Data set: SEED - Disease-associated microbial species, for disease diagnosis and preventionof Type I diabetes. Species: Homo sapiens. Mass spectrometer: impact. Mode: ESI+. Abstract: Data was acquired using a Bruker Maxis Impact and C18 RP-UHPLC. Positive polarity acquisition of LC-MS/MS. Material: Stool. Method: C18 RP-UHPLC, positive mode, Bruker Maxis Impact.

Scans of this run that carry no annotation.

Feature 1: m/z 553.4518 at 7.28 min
m/z | Abund
---: | ---:
71.0896 | 10
85.1049 | 18
89.0631 | 75
90.0661 | 5
99.1210 | 5
113.1372 | 6
117.0940 | 5
133.0905 | 100
134.0925 | 8
177.1187 | 43
221.1461 | 5
251.0888 | 6
277.1048 | 4
296.2039 | 14
296.7061 | 7
318.2184 | 19
318.7183 | 7
333.1989 | 6
340.2328 | 13
340.7338 | 4
362.2458 | 7
371.2437 | 11
384.2601 | 4
504.3502 | 7
519.3519 | 7
527.3347 | 6
527.8353 | 4
551.3738 | 11

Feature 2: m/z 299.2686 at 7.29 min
m/z | Abund
---: | ---:
67.0574 | 23
79.0579 | 20
81.0736 | 48
83.0902 | 16
95.0883 | 50
107.0894 | 33
109.1049 | 40
123.1212 | 38
133.1059 | 17
135.1199 | 17
141.1325 | 100
147.1213 | 16
161.0701 | 20
163.0347 | 27
169.1637 | 20
181.0436 | 21
183.0845 | 16
189.0511 | 17
207.0609 | 60
208.0640 | 20
233.0787 | 40
251.0891 | 51
252.0928 | 19
253.2627 | 26
277.1082 | 24
278.1105 | 16
296.7061 | 88
297.2062 | 18

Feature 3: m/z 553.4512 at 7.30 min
m/z | Abund
---: | ---:
71.0889 | 9
85.1049 | 18
87.0472 | 7
89.0635 | 80
90.0669 | 5
99.1198 | 5
127.1531 | 5
133.0905 | 100
134.0936 | 10
177.1185 | 42
178.1214 | 5
221.1463 | 8
251.0877 | 5
252.1745 | 6
296.2045 | 18
296.7059 | 7
318.2181 | 24
318.7180 | 9
340.2313 | 11
340.7338 | 8
362.2476 | 9
371.2403 | 8
384.2578 | 5
504.3484 | 6
519.3535 | 7
527.3365 | 5
527.8379 | 5
551.3769 | 8

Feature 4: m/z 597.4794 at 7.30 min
m/z | Abund
---: | ---:
71.0888 | 6
85.1048 | 15
89.0630 | 66
113.1360 | 6
117.0950 | 6
127.1528 | 6
133.0903 | 100
134.0930 | 8
141.1308 | 5
177.1179 | 35
178.1226 | 5
183.2164 | 6
221.1460 | 11
296.2028 | 6
299.2680 | 22
300.2737 | 5
318.2164 | 14
318.7189 | 5
340.2311 | 14
340.7332 | 6
362.2476 | 16
362.7460 | 8
384.2604 | 8
415.2699 | 6
531.4034 | 8
548.3774 | 8
594.4096 | 5
595.4078 | 5

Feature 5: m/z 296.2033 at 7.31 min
m/z | Abund
---: | ---:
81.0729 | 7
95.0881 | 6
100.9941 | 5
107.0898 | 6
109.1051 | 5
119.0051 | 7
123.1201 | 10
137.0174 | 5
139.0571 | 8
141.1322 | 10
145.0221 | 19
148.0623 | 8
161.0703 | 34
163.0342 | 35
181.0444 | 26
183.0847 | 25
189.0500 | 19
205.0985 | 22
207.0615 | 61
208.0649 | 5
225.0739 | 12
233.0780 | 38
251.0889 | 67
274.1875 | 9
275.1984 | 6
277.1042 | 38
278.1111 | 6
296.2029 | 100

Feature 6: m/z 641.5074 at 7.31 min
m/z | Abund
---: | ---:
71.0885 | 8
85.1053 | 14
87.0478 | 6
89.0629 | 58
111.1210 | 6
113.1365 | 6
117.0952 | 8
127.1530 | 7
133.0906 | 100
134.0946 | 7
177.1184 | 42
183.2161 | 9
221.1453 | 9
318.2182 | 6
340.2307 | 18
340.7323 | 5
343.2333 | 9
362.2433 | 12
362.7446 | 6
384.2592 | 17
384.7603 | 6
406.2734 | 15
406.7744 | 7
428.2860 | 11
575.4332 | 15
592.4025 | 10
638.4387 | 10
639.4482 | 6

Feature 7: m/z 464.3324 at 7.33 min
m/z | Abund
---: | ---:
71.0882 | 14
85.1051 | 25
89.0632 | 100
133.0905 | 84
134.0929 | 7
165.0962 | 92
166.0982 | 9
177.1181 | 36
239.1551 | 7
251.0905 | 12
252.1770 | 13
274.1903 | 20
277.1074 | 8
283.1857 | 11
289.1733 | 10
296.2042 | 15
318.2179 | 21
318.7207 | 8
333.1997 | 18
345.2450 | 8
375.2132 | 7
377.2269 | 7
389.2740 | 9
415.2898 | 10
419.2413 | 6
433.3007 | 10
439.2800 | 9
461.3101 | 8

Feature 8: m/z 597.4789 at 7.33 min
m/z | Abund
---: | ---:
71.0893 | 5
85.1050 | 19
89.0631 | 58
113.1364 | 6
117.0959 | 6
127.1533 | 5
133.0905 | 100
134.0936 | 7
177.1185 | 38
178.1225 | 4
183.2175 | 7
221.1474 | 5
296.2039 | 7
299.2701 | 12
318.2172 | 17
318.7206 | 6
340.2320 | 15
340.7336 | 7
362.2451 | 22
362.7494 | 9
384.2595 | 13
384.7621 | 7
406.2743 | 7
415.2668 | 7
531.4016 | 7
548.3757 | 10
594.4120 | 7
595.4020 | 5

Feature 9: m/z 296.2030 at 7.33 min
m/z | Abund
---: | ---:
81.0723 | 4
95.0900 | 4
100.9934 | 8
119.0062 | 6
123.1222 | 4
126.0488 | 4
137.0175 | 4
139.0570 | 15
141.1328 | 6
145.0227 | 15
148.0621 | 8
161.0701 | 30
163.0329 | 34
181.0442 | 20
183.0847 | 27
189.0505 | 19
205.0985 | 21
207.0607 | 60
208.0642 | 5
225.0733 | 13
233.0771 | 35
251.0885 | 52
274.1904 | 14
275.1985 | 4
277.1045 | 42
278.1107 | 7
293.2110 | 5
296.2037 | 100

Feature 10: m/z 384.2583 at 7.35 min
m/z | Abund
---: | ---:
145.0214 | 2
161.0685 | 5
163.0331 | 5
181.0454 | 6
183.0853 | 4
189.0480 | 4
205.1017 | 3
207.0606 | 11
225.0724 | 2
227.1122 | 4
233.0772 | 12
249.1263 | 4
251.0891 | 15
252.0916 | 2
274.1863 | 2
277.1053 | 13
293.1533 | 3
295.1153 | 2
303.1235 | 3
321.1333 | 6
340.2358 | 2
345.2445 | 2
355.2290 | 5
362.2455 | 11
362.7475 | 5
365.1601 | 3
373.2396 | 3
384.2590 | 100

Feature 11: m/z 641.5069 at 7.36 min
m/z | Abund
---: | ---:
85.1042 | 13
87.0473 | 5
89.0630 | 66
99.1208 | 5
113.1361 | 5
117.0954 | 5
127.1523 | 7
133.0901 | 100
134.0939 | 8
177.1182 | 41
183.2184 | 10
221.1463 | 7
318.2167 | 5
325.2093 | 8
340.2314 | 14
343.2356 | 11
362.2467 | 16
362.7456 | 5
384.2618 | 13
384.7604 | 6
406.2736 | 18
406.7775 | 7
428.2868 | 7
575.4330 | 11
592.4037 | 7
638.4427 | 9
639.4359 | 6
641.5078 | 6

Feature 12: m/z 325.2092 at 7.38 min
m/z | Abund
---: | ---:
116.9907 | 3
121.1025 | 4
133.1044 | 5
137.1392 | 3
147.0414 | 4
161.0698 | 4
181.0437 | 5
183.0830 | 4
207.0602 | 11
215.0291 | 4
221.0743 | 4
233.0740 | 3
251.0909 | 5
269.1453 | 7
277.1060 | 5
321.1324 | 5
325.2113 | 100

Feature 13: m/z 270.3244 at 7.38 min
m/z | Abund
---: | ---:
71.0899 | 12
85.1039 | 13
100.9954 | 5
145.0214 | 9
148.0618 | 11
161.0661 | 10
163.0345 | 19
181.0372 | 6
183.0854 | 6
189.0520 | 15
207.0610 | 24
225.0713 | 6
233.0775 | 12
251.0879 | 18
270.3255 | 100

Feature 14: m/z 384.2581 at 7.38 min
m/z | Abund
---: | ---:
161.0691 | 4
163.0326 | 5
181.0432 | 3
183.0851 | 4
189.0493 | 5
196.0923 | 2
205.0985 | 4
207.0600 | 14
218.1049 | 2
225.0742 | 3
227.1143 | 2
233.0779 | 9
249.1266 | 4
251.0891 | 19
271.1374 | 2
274.1894 | 2
277.1051 | 18
278.1068 | 2
293.1526 | 4
296.2034 | 3
303.1221 | 3
321.1334 | 7
340.2315 | 3
362.2449 | 12
362.7473 | 6
363.2499 | 2
365.1613 | 4
384.2586 | 100

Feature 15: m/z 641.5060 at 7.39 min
m/z | Abund
---: | ---:
85.1043 | 10
87.0482 | 5
89.0628 | 65
99.1197 | 7
113.1358 | 6
117.0956 | 6
127.1519 | 8
133.0905 | 100
134.0931 | 7
177.1176 | 40
183.2174 | 15
221.1470 | 7
270.3241 | 12
318.2130 | 6
325.2083 | 10
337.1162 | 6
340.2302 | 22
340.7316 | 8
362.2446 | 23
362.7487 | 8
384.2574 | 18
384.7589 | 5
406.2734 | 14
428.2881 | 11
575.4347 | 14
592.4000 | 11
638.4397 | 11
639.4375 | 5

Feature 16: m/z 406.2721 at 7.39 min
m/z | Abund
---: | ---:
89.0648 | 3
133.0898 | 2
161.0709 | 4
163.0341 | 2
181.0473 | 4
183.0840 | 3
189.0482 | 3
205.0968 | 2
207.0603 | 8
225.0698 | 1
227.1124 | 1
233.0772 | 10
240.1200 | 2
251.0879 | 15
252.1757 | 3
259.0904 | 2
274.1891 | 2
277.1056 | 11
278.1085 | 2
293.1517 | 2
295.1141 | 1
303.1180 | 2
315.1670 | 2
321.1333 | 3
365.1609 | 4
384.2583 | 8
384.7589 | 7
406.2730 | 100

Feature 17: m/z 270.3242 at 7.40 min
m/z | Abund
---: | ---:
71.0878 | 9
85.1042 | 10
136.9330 | 6
139.0574 | 10
145.9978 | 6
154.9477 | 10
161.0706 | 13
163.0328 | 9
174.9530 | 15
181.0444 | 9
189.0472 | 9
190.9473 | 5
190.9649 | 6
192.9635 | 21
200.9901 | 9
207.0598 | 17
210.9752 | 45
226.9702 | 13
228.9863 | 65
233.0763 | 8
239.0426 | 6
244.9811 | 11
246.9970 | 6
249.0259 | 8
251.0868 | 12
257.0538 | 18
267.0406 | 11
270.3229 | 100

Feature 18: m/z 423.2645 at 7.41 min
m/z | Abund
---: | ---:
134.9886 | 11
152.9997 | 40
162.9842 | 33
180.9955 | 100
181.9987 | 5
199.0065 | 16
237.0601 | 5

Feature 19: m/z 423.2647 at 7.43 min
m/z | Abund
---: | ---:
134.9885 | 13
152.9997 | 48
162.9843 | 34
180.9955 | 100
181.9989 | 5
199.0066 | 14
237.0596 | 5

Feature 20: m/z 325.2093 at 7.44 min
m/z | Abund
---: | ---:
83.0886 | 4
95.0897 | 5
107.0917 | 6
109.1040 | 6
116.9894 | 5
133.1070 | 6
149.1377 | 5
161.0724 | 7
163.0328 | 5
179.0017 | 4
189.0515 | 6
195.0620 | 5
207.0590 | 13
215.0319 | 7
225.0697 | 5
233.0764 | 12
251.0858 | 13
269.1441 | 10
270.1498 | 5
277.1054 | 8
307.1958 | 4
323.3462 | 5
325.2102 | 100

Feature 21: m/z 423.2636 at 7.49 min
m/z | Abund
---: | ---:
89.0629 | 6
133.0895 | 4
134.9880 | 13
152.9993 | 49
162.9839 | 36
180.9950 | 100
181.9982 | 4
199.0061 | 15
237.0599 | 4

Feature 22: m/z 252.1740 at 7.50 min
m/z | Abund
---: | ---:
100.9939 | 32
113.0378 | 13
117.0402 | 4
119.0056 | 30
126.0471 | 26
133.0170 | 4
135.0528 | 10
137.0167 | 25
139.0555 | 59
143.0063 | 5
145.0226 | 33
148.0610 | 32
160.0621 | 8
161.0172 | 9
161.0694 | 73
163.0323 | 80
164.0350 | 4
181.0433 | 64
189.0483 | 36
205.0425 | 7
207.0605 | 100
208.0654 | 8
225.0688 | 17
230.1598 | 6
231.0587 | 6
233.0766 | 36
245.1102 | 4
252.1720 | 13

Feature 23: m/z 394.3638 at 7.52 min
m/z | Abund
---: | ---:
71.0878 | 11
85.1043 | 15
89.0626 | 100
107.0727 | 10
113.1375 | 7
131.0909 | 8
133.0897 | 94
134.0951 | 13
139.0581 | 7
145.0195 | 6
147.1214 | 6
151.0791 | 11
151.1004 | 28
177.1168 | 14
178.1199 | 5
189.0488 | 6
195.1291 | 81
196.1339 | 9
230.1615 | 22
233.0747 | 11
251.0863 | 17
274.1876 | 8
277.1025 | 11
377.3390 | 11
391.2688 | 19
391.7652 | 18
392.2743 | 15
392.3248 | 11

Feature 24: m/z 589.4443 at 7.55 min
m/z | Abund
---: | ---:
531.4020 | 1
547.3655 | 1
587.4282 | 2
589.4442 | 100

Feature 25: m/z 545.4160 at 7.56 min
m/z | Abund
---: | ---:
487.3757 | 1
503.3405 | 1
543.4033 | 2
545.4169 | 100

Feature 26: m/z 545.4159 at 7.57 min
m/z | Abund
---: | ---:
487.3764 | 1
503.3414 | 1
543.4013 | 2
545.4165 | 100

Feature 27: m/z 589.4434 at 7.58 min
m/z | Abund
---: | ---:
547.3656 | 1
587.4272 | 2
589.4440 | 100

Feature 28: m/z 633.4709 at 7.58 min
m/z | Abund
---: | ---:
591.3938 | 1
631.4572 | 3
633.4718 | 100

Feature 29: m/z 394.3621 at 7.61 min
m/z | Abund
---: | ---:
71.0862 | 9
85.1044 | 23
89.0621 | 100
133.0893 | 83
134.0940 | 9
139.0532 | 6
151.0999 | 28
163.1550 | 6
177.1152 | 15
183.2166 | 6
195.1273 | 68
196.1347 | 8
207.0596 | 6
230.1603 | 8
233.0757 | 10
251.0861 | 9
252.1771 | 7
277.1006 | 11
311.1961 | 6
377.3354 | 11
391.2587 | 10
391.7648 | 30
392.2635 | 14

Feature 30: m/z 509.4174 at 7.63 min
m/z | Abund
---: | ---:
85.1041 | 14
89.0620 | 87
95.0869 | 9
97.1044 | 18
109.1037 | 15
123.1192 | 19
133.0895 | 100
135.1187 | 34
142.0303 | 84
147.1192 | 27
149.1360 | 19
159.1223 | 13
161.1369 | 24
175.1509 | 24
177.1136 | 18
201.1715 | 9
203.1850 | 10
233.2313 | 9
243.2161 | 16
257.2328 | 9
274.1850 | 8
327.2120 | 9
369.3605 | 89
370.3626 | 22
443.3512 | 10
460.3119 | 15
506.3564 | 16
507.3317 | 27

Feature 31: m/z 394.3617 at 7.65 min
m/z | Abund
---: | ---:
71.0899 | 15
85.1031 | 26
89.0619 | 100
99.1198 | 7
109.1030 | 8
133.0889 | 79
134.0938 | 9
151.0989 | 18
177.1159 | 17
195.1277 | 99
196.1330 | 9
230.1559 | 7
267.1646 | 9
285.1815 | 14
303.1940 | 32
304.1939 | 8
377.3333 | 8
391.2566 | 19
391.7666 | 31

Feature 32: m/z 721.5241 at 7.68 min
m/z | Abund
---: | ---:
719.4320 | 1
719.5079 | 1
721.5240 | 100

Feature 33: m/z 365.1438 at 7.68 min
m/z | Abund
---: | ---:
98.9809 | 7
105.0334 | 6
177.0096 | 9
233.0764 | 10
243.1041 | 7
333.2142 | 6
335.1933 | 6
362.3621 | 6
365.1440 | 100

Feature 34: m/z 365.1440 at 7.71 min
m/z | Abund
---: | ---:
105.0362 | 7
177.0119 | 7
243.1003 | 6
303.1928 | 5
363.3027 | 6
365.1440 | 100

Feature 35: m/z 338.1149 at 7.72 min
m/z | Abund
---: | ---:
81.0673 | 8
91.0572 | 10
95.0870 | 10
98.9781 | 100
105.0735 | 16
107.0889 | 11
116.9885 | 46
119.0851 | 9
131.0868 | 16
133.1049 | 14
135.0003 | 15
145.1035 | 38
147.1205 | 16
149.0996 | 8
153.0113 | 18
158.9991 | 79
159.1205 | 21
177.0103 | 66
195.0204 | 9
197.0194 | 8
219.0227 | 19
227.1851 | 8
335.3531 | 16
336.3564 | 16
338.1155 | 36

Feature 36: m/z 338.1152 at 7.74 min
m/z | Abund
---: | ---:
98.9775 | 100
116.9896 | 48
123.0826 | 13
133.1042 | 15
145.1020 | 16
147.1195 | 18
157.1035 | 28
159.0012 | 86
177.0096 | 74
195.0199 | 23
237.0352 | 14
308.9135 | 17
330.2433 | 17
336.3512 | 17
338.1136 | 65

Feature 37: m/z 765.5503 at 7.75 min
m/z | Abund
---: | ---:
337.1125 | 1
762.5093 | 1
763.5095 | 1
765.5505 | 100

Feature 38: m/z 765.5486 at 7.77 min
m/z | Abund
---: | ---:
167.0728 | 1
337.1102 | 1
431.3652 | 1
451.2774 | 2
762.5235 | 1
763.4789 | 1
763.5275 | 2
765.5494 | 100

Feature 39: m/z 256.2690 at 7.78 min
m/z | Abund
---: | ---:
88.0793 | 7
102.0929 | 12
230.9361 | 3
234.9483 | 3
252.9554 | 8
256.2687 | 100

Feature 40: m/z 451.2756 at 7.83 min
m/z | Abund
---: | ---:
85.0301 | 6
85.1037 | 3
89.0619 | 9
123.1199 | 2
133.0892 | 6
149.1359 | 2
151.0800 | 3
163.1166 | 3
177.0997 | 5
187.1520 | 2
205.1607 | 12
229.1645 | 9
233.1577 | 15
234.1687 | 2
239.1516 | 5
255.2133 | 2
385.2848 | 2
389.3633 | 3
395.2111 | 12
396.2151 | 2
435.3336 | 9
436.3331 | 4
448.3190 | 6
448.4039 | 4
449.2751 | 5
449.3289 | 8
449.4207 | 6
451.2760 | 100

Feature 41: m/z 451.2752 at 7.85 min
m/z | Abund
---: | ---:
85.0293 | 4
89.0614 | 9
95.0877 | 4
109.1024 | 4
133.0875 | 11
135.1188 | 3
145.1045 | 3
151.0762 | 4
152.0815 | 4
163.0800 | 3
205.1633 | 4
229.1641 | 6
233.1581 | 4
239.1538 | 4
245.2316 | 4
367.2555 | 3
377.2297 | 3
385.2602 | 3
395.2084 | 4
396.2144 | 3
448.3115 | 5
449.3007 | 11
449.3316 | 12
449.4218 | 8
451.2734 | 100

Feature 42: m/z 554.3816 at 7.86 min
m/z | Abund
---: | ---:
89.0631 | 1
117.0931 | 1
133.0894 | 1
185.9946 | 1
327.2047 | 1
447.3000 | 1
551.2706 | 1
551.3751 | 3
551.8733 | 1
552.3859 | 1
552.4498 | 2
554.3828 | 100

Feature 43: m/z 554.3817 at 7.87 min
m/z | Abund
---: | ---:
89.0607 | 1
117.0931 | 1
133.0892 | 1
167.0718 | 1
175.1359 | 1
327.2060 | 1
447.2996 | 1
537.4509 | 1
551.3102 | 1
551.3844 | 4
551.8641 | 1
552.4001 | 2
552.4492 | 2
554.3823 | 100

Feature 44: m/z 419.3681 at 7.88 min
m/z | Abund
---: | ---:
97.1037 | 4
133.1034 | 7
135.1193 | 7
147.1181 | 4
163.1501 | 4
165.0941 | 7
180.9914 | 6
187.1499 | 5
332.2249 | 5
369.3572 | 13
370.3645 | 8
386.3595 | 4
416.3463 | 8
416.3961 | 11
417.3060 | 21
417.3983 | 14
419.3698 | 100

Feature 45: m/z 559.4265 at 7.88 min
m/z | Abund
---: | ---:
233.0802 | 1
261.1489 | 1
504.2602 | 1
555.8873 | 1
556.3930 | 2
556.4798 | 1
556.8871 | 1
557.3012 | 1
557.3575 | 2
557.4039 | 4
557.8506 | 1
559.4270 | 100

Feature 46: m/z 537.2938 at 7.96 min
m/z | Abund
---: | ---:
85.1029 | 2
89.0606 | 6
103.0789 | 2
133.0885 | 10
137.0608 | 5
177.1152 | 4
327.2047 | 2
363.1827 | 2
384.2094 | 2
422.2533 | 3
437.2749 | 8
438.2743 | 2
449.2460 | 2
493.3377 | 2
495.3557 | 3
497.2889 | 4
497.3603 | 2
508.2538 | 3
509.2979 | 30
510.3016 | 11
511.3067 | 2
522.2710 | 6
523.2726 | 3
534.3574 | 4
534.4396 | 26
535.3715 | 13
535.4432 | 12
537.2950 | 100

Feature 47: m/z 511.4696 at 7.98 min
m/z | Abund
---: | ---:
83.0858 | 1
95.0875 | 1
123.0580 | 1
128.0716 | 1
135.1188 | 1
142.0280 | 7
149.1363 | 1
159.1179 | 1
177.1144 | 1
223.1751 | 1
279.2327 | 1
371.3765 | 1
457.3610 | 1
467.3575 | 2
469.3616 | 1
471.3522 | 1
492.3922 | 3
493.3863 | 1
508.3432 | 1
508.4217 | 5
508.5899 | 2
509.2882 | 1
509.3452 | 6
509.4255 | 5
509.5999 | 1
511.4705 | 100

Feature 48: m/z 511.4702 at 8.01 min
m/z | Abund
---: | ---:
107.0496 | 1
109.1024 | 1
128.0700 | 1
133.0928 | 1
142.0279 | 4
151.1110 | 1
161.1350 | 1
279.2357 | 1
283.1746 | 1
343.2337 | 1
397.2974 | 1
467.3170 | 1
467.3599 | 1
468.3593 | 1
471.3005 | 1
471.3570 | 1
492.3956 | 1
496.4458 | 1
508.3491 | 2
508.4227 | 6
508.5842 | 2
509.2472 | 1
509.3548 | 7
509.4237 | 5
509.5925 | 1
511.4701 | 100

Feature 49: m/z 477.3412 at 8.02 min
m/z | Abund
---: | ---:
120.0821 | 3
133.0901 | 4
134.1066 | 3
135.1182 | 3
147.1226 | 5
251.0502 | 16
252.0456 | 3
307.1188 | 16
308.1141 | 6
337.2039 | 3
363.1768 | 14
364.1803 | 5
460.3754 | 3
464.3954 | 12
474.3237 | 5
475.3139 | 18
475.4265 | 4
477.3395 | 100

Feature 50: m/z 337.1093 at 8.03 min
m/z | Abund
---: | ---:
335.1884 | 7
335.2261 | 3
335.3087 | 3
335.3470 | 10
337.1093 | 100

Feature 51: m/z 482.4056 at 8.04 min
m/z | Abund
---: | ---:
464.3954 | 36
465.3972 | 13
466.4064 | 3
479.3485 | 6
480.3577 | 4
480.3840 | 4
480.5562 | 1
482.4063 | 100
